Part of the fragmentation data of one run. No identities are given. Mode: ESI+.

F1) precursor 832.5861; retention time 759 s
773.491 100
772.401 27
502.330 13
550.241 9
566.457 8
274.289 8
522.413 8
258.021 7

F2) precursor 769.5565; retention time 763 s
628.459 100
600.425 70
183.963 40
645.491 14
627.529 11
599.570 10
184.985 6

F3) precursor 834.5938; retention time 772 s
747.493 100
522.426 89
649.539 73
523.366 43
733.531 35
627.638 27
625.275 26
551.554 24
505.230 23
212.088 22
745.195 22
339.375 22
550.401 19
736.359 16
627.037 15
396.138 14
546.313 14
746.960 11
208.230 9
528.273 6
671.545 5

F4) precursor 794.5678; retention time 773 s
625.381 100
183.980 17
624.484 16
653.424 7
339.233 4
623.469 4

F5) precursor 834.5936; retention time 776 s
649.517 100
524.430 60
207.985 55
522.410 47
569.013 38
552.267 32
747.338 28
775.772 23
719.170 21
476.375 20
523.589 14
775.050 12
551.220 11
185.962 10
441.231 10
550.233 9
570.545 4
627.455 4
394.455 4
736.364 4

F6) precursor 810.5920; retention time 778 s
183.960 100
184.994 32
186.027 15
528.363 6

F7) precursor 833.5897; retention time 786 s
774.432 100
551.461 43
773.461 42
650.714 37
569.239 34
649.695 25
184.907 24
526.403 18
505.567 17
522.439 16
504.443 15
550.622 7

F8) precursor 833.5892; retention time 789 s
551.325 100
773.256 97
774.359 55
522.262 40
367.260 36
523.077 36
529.621 14
504.867 14
748.648 13
505.469 12
483.207 11
622.266 11
550.375 9
759.863 7
504.254 6
184.947 5

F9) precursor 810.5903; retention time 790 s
183.973 100
185.107 30
186.105 15
528.188 4

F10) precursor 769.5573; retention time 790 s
645.416 100
628.507 94
600.666 27
600.106 21
184.101 12
269.285 6
461.197 5
671.490 4
330.250 4
627.627 3

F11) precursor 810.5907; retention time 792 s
183.991 100
184.920 34
186.035 17
528.394 4
187.157 3

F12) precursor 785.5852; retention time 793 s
183.987 100
184.972 28
185.971 15

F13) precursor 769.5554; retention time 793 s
628.450 100
600.456 62
645.502 55
627.546 10
184.004 10
485.236 3
314.289 3

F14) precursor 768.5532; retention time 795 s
627.449 100
599.432 85
341.276 13
183.934 8
313.086 5

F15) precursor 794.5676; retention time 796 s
184.084 100
198.091 56
627.424 39
737.491 20
753.425 7
626.413 4
672.559 3

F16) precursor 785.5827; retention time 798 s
183.945 100
184.961 26
186.036 12

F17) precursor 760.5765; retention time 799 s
183.982 100
184.980 28
185.968 13

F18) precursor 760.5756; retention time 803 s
183.973 100
184.963 30
186.003 12

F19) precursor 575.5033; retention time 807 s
319.237 100
263.119 59
265.122 57
313.218 51
339.197 50
237.254 39
245.096 36
501.478 30
163.156 29
239.122 23
134.984 23
483.315 22
219.148 21
149.107 20
519.354 19
147.017 19
175.088 17
249.225 12
137.035 12
161.125 11
301.352 9
321.308 8
189.059 8
159.055 8
557.400 8
260.806 8
247.165 7
311.110 7

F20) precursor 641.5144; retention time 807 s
311.181 100
313.192 80
355.343 49
623.450 33
293.244 25
269.254 17
209.118 13
213.165 12
199.088 10
385.410 8
227.214 7
267.146 7
585.652 6
185.134 6
255.226 6
237.145 6
549.536 5
531.730 5
224.987 5
329.324 5
243.225 5
169.089 4
595.592 4
339.372 4
283.189 4
557.673 3
331.316 3

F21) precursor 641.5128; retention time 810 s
283.285 100
311.342 74
293.237 64
355.361 62
385.413 56
623.549 48
549.384 35
367.241 25
439.303 24
182.180 20
489.709 20
387.164 17
173.116 14
267.011 13
361.175 12
401.355 11
201.048 8
549.898 8
249.134 7
497.323 7
153.047 7
195.223 7
264.779 6
241.214 6
423.673 6
349.313 6
284.876 5
154.036 5

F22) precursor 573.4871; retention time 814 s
499.438 100
517.461 84
319.260 82
263.126 58
313.281 51
237.164 49
481.409 46
337.351 40
317.172 36
555.390 26
135.125 26
311.283 25
149.097 23
219.099 20
161.066 18
162.976 16
245.217 16
463.517 14
177.123 13
243.136 13
145.051 13
301.271 12
189.121 12
235.218 12
261.061 12
159.097 11
173.116 11
146.952 11

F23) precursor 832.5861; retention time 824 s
773.459 100
772.737 28
772.193 27
550.459 26
649.542 15
677.220 10
504.435 7
522.257 7
548.104 6
677.851 4
632.632 4
503.930 3

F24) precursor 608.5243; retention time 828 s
552.248 100
496.312 15
551.210 13

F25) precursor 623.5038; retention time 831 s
313.239 100
293.167 35
367.146 34
337.197 32
311.203 20
183.096 17
169.061 16
211.129 13
170.994 13
223.184 12
199.121 11
159.063 10
209.129 10
184.992 9
349.288 9
181.091 8
227.046 7
194.952 7
172.966 7
165.070 7
197.145 7
267.170 6
253.262 6
549.491 6
207.145 6
193.001 6
201.177 6
235.188 6

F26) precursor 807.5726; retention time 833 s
184.074 100
748.368 35
747.345 34
624.262 13
623.584 10
185.097 8
550.353 4

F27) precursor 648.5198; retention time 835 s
327.256 100
487.351 56
287.272 37
269.125 31
631.462 27
185.121 5

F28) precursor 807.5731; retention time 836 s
183.956 100
747.370 25
748.385 21
185.031 11
550.337 4
623.647 3

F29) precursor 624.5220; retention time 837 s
313.194 100
463.420 93
327.168 51
314.296 42
159.097 35
311.229 25
239.003 20
173.109 19
185.062 19
211.164 18
201.096 18
213.148 18
180.929 17
157.109 15
293.293 15
238.167 14
209.183 13
187.175 13
223.164 13
199.172 12
171.059 11
174.048 10
269.172 10
227.106 10
267.244 9
606.595 9
241.189 9
182.874 9

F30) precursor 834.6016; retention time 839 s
747.087 100
775.647 95
524.460 49
747.614 44
649.620 34
550.063 34
567.415 29
506.400 25
650.863 23
651.419 23
207.872 18
504.222 17
736.587 6
507.501 5

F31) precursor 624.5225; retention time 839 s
463.276 100
313.209 50
327.296 49
314.129 17
165.055 12
263.188 11
171.137 11
157.000 10
367.341 9
293.228 9
209.175 8
154.985 8
197.144 7
186.985 7
183.019 6
169.178 6
173.023 6
253.273 6
152.915 5
175.114 5
219.056 5
221.155 5
185.219 5
201.166 5
199.096 5
226.941 5
159.037 5
210.966 4

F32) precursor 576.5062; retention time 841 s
319.167 100
263.133 90
320.206 73
237.096 67
264.162 62
313.212 61
265.179 58
339.243 55
149.130 40
163.018 38
340.278 38
245.172 36
135.018 36
502.411 36
239.074 33
266.155 31
314.221 29
175.037 28
219.087 26
238.190 25
247.197 24
137.116 20
150.062 20
177.007 17
246.214 17
161.053 17
501.484 16
240.077 16

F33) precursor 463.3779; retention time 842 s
263.155 100
319.180 97
126.930 45
245.127 44
120.965 30
149.029 27
175.062 26
201.041 25
163.000 25
161.023 23
134.982 22
108.971 19
147.001 19
177.063 18
189.038 18
132.966 17
389.318 16
301.177 13
118.954 13
122.966 12
136.976 12
249.168 10
106.982 10
185.040 9
235.197 9
145.004 9
203.185 8
191.037 8

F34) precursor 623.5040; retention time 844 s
313.180 100
311.243 26
367.350 21
199.022 19
171.109 17
227.248 15
197.085 14
183.061 13
169.187 12
293.280 12
155.119 11
201.074 11
239.052 11
211.243 11
549.469 11
195.137 11
165.088 9
213.227 9
341.222 8
233.081 8
209.217 8
307.350 7
349.211 7
203.120 7
167.038 7
223.113 7
181.149 6
173.165 6

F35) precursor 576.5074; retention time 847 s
319.198 100
320.225 65
263.149 58
313.190 53
264.174 51
265.180 50
237.111 47
339.245 42
502.420 35
245.134 34
314.244 32
135.021 31
340.367 29
219.143 27
266.193 26
162.991 25
149.027 25
238.147 23
239.074 23
246.160 20
175.088 19
247.213 17
501.420 17
147.120 16
177.045 15
311.235 13
240.149 12
161.032 12

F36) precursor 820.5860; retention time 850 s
761.395 100
183.948 65
651.627 40
637.494 22
550.401 11
535.342 7
678.556 6
679.536 4
760.229 4
771.632 4
778.721 3

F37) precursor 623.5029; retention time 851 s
313.226 100
311.259 32
293.262 26
169.070 23
199.094 18
235.287 18
183.085 17
367.296 16
239.127 15
211.124 14
223.117 13
201.226 13
185.112 12
213.062 11
209.199 11
155.114 11
531.251 11
147.058 9
225.023 9
197.250 9
180.893 8
156.918 8
167.089 8
159.209 7
171.031 7
263.310 7
221.104 6
501.717 6

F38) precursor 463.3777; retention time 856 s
319.175 100
263.173 97
245.118 45
126.960 45
201.044 29
175.080 28
120.957 28
162.995 26
161.028 26
149.018 25
134.963 22
132.976 22
389.291 19
108.954 17
177.053 16
146.960 16
189.042 14
122.976 14
118.944 13
301.209 13
185.109 9
249.120 9
137.110 8
144.970 8
107.051 7
159.024 7
203.024 7
130.978 7

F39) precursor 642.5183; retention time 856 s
311.161 100
313.208 97
293.187 46
623.383 45
385.218 28
624.396 26
312.199 24
314.225 18
294.196 11
269.158 11
227.122 9
283.172 7
367.234 7
386.201 7
223.070 6
237.136 5
213.064 5
251.115 4
211.094 4
209.055 4
241.096 4
185.141 4
225.034 3

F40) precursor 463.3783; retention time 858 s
319.187 100
263.160 90
126.930 42
245.173 32
201.072 27
120.967 27
162.998 24
148.988 23
175.038 23
134.977 22
161.018 20
108.953 18
132.973 17
189.057 16
146.968 15
389.297 15
301.177 14
123.005 14
177.023 13
118.972 12
130.940 9
249.150 9
203.075 9
159.082 9
106.947 8
136.995 8
185.202 7
199.031 7

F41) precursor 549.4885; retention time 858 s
237.138 100
265.186 54
313.285 51
238.994 37
219.073 37
135.000 30
264.222 24
148.996 19
211.028 16
475.525 15
137.023 15
531.522 15
247.182 14
293.210 12
285.140 11
163.094 10
321.206 8
151.021 7
165.170 7
177.075 7
311.337 5
530.466 5
221.163 5
153.022 4
295.224 4
191.160 4
257.206 4
179.097 4

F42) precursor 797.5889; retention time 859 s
628.465 100
183.949 52
627.456 18
184.987 6
341.343 5
738.289 5
342.258 5

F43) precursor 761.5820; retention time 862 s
183.983 100
184.961 32
185.980 14

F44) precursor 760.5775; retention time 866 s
183.972 100
184.972 20
186.014 10

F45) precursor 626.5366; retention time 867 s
465.334 100
327.193 20
339.193 16
609.331 10
464.333 10
340.242 8
314.359 5
313.227 4
328.255 4
269.244 4

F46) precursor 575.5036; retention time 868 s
319.174 100
313.207 81
263.145 63
339.221 52
265.179 48
237.146 46
501.410 36
245.121 35
239.070 25
148.984 24
135.017 22
162.990 20
219.076 20
311.229 19
175.093 18
247.197 17
177.041 13
161.024 12
189.052 11
301.197 10
136.995 10
146.946 9
144.940 9
133.061 8
483.408 7
165.108 7
173.116 7
203.193 6

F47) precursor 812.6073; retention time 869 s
183.966 100
184.959 35
627.405 29
185.984 9
528.292 8
508.295 4

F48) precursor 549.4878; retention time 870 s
237.156 100
265.138 65
313.223 53
239.028 41
219.095 31
264.186 26
134.974 25
475.388 23
149.018 22
211.049 20
137.018 19
247.210 15
293.149 15
531.402 14
163.017 13
285.276 12
151.033 9
321.243 9
530.413 8
165.049 8
311.297 6
221.244 5
257.121 5
139.020 5
177.137 5
153.105 4
297.223 4
191.047 4

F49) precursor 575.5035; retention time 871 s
319.172 100
313.199 81
339.260 61
263.155 60
265.150 46
237.128 40
245.151 38
501.386 31
134.977 25
149.040 23
239.073 23
163.014 22
219.060 19
175.032 16
311.172 16
247.200 15
177.049 14
301.186 13
161.072 11
189.140 11
146.980 10
133.083 9
519.354 9
321.217 9
249.108 8
335.205 8
159.119 7
171.019 7

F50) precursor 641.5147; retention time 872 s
313.201 100
311.173 91
623.427 56
293.154 48
385.238 24
269.168 9
227.101 9
283.167 8
367.204 6
213.070 5
223.012 4
237.061 4
251.079 4
211.066 3

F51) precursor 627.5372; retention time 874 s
341.295 100
465.385 37
466.311 17
327.180 10
269.112 6
339.263 4
609.215 4
203.101 3
328.197 3

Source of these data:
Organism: Mus musculus
Instrument: LTQ-FT Thermo Scientific
Genotype: wild type
Treatment: fed high-fat diet
Method: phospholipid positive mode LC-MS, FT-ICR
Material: hepatocyte lipid droplets
Dataset: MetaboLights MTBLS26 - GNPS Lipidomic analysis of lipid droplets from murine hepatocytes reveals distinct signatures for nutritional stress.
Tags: murine
